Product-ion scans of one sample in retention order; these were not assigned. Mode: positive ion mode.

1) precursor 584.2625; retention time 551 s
Peak m/z    norm. int.
224.109     10
227.117     9
269.096     9
272.108     5
286.130     26
299.138     100
300.141     15
301.154     10
558.037     7
569.241     7

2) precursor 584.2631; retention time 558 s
Peak m/z    norm. int.
286.133     27
287.137     7
299.138     100
300.143     16

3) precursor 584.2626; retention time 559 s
Peak m/z    norm. int.
227.117     6
269.105     5
286.129     26
287.135     5
299.137     100
300.141     19

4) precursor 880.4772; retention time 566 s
Peak m/z    norm. int.
268.006     20
283.018     11
284.000     11
284.998     10
285.999     12
303.988     9
305.983     100
306.980     13
307.983     12
880.478     23

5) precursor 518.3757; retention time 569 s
Peak m/z    norm. int.
249.067     16
305.128     50
306.136     18
361.194     100
362.198     22
363.210     9
417.254     30
418.262     13
473.324     10
474.320     7

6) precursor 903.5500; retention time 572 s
Peak m/z    norm. int.
184.074     16
266.994     10
268.005     35
269.007     19
283.996     100
285.000     16
305.984     46
326.009     11
341.302     9
627.524     16

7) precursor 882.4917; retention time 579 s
Peak m/z    norm. int.
268.010     18
282.009     7
283.997     31
305.979     100
306.974     12
313.276     8
419.072     7
426.279     9
603.519     7
880.474     9

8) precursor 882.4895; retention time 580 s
Peak m/z    norm. int.
104.109     8
184.070     12
239.231     7
268.001     15
283.995     24
303.986     7
305.978     100
306.981     13
307.991     13
880.507     11

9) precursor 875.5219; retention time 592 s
Peak m/z    norm. int.
266.992     8
268.001     57
268.999     19
281.994     12
283.998     100
285.001     10
286.003     10
322.016     20
478.330     9
575.504     31

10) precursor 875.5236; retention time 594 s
Peak m/z    norm. int.
184.072     22
268.001     80
283.996     100
284.997     38
305.986     11
322.015     10
575.502     24
576.503     15
578.245     12
599.499     14

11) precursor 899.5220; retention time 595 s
Peak m/z    norm. int.
184.074     33
268.001     56
283.997     100
284.999     13
305.981     20
324.033     12
506.232     11
562.267     29
564.262     11
599.488     13

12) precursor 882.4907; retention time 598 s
Peak m/z    norm. int.
104.105     6
146.977     7
268.005     22
283.995     28
305.980     100
306.964     8
306.987     13
307.982     7
599.482     7
880.492     17

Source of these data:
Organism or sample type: Mus musculus
Acquired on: maXis
This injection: material: liver; treatment: antibiotics and bile acid gavage
Dataset: Antibiotic Mice Liver data
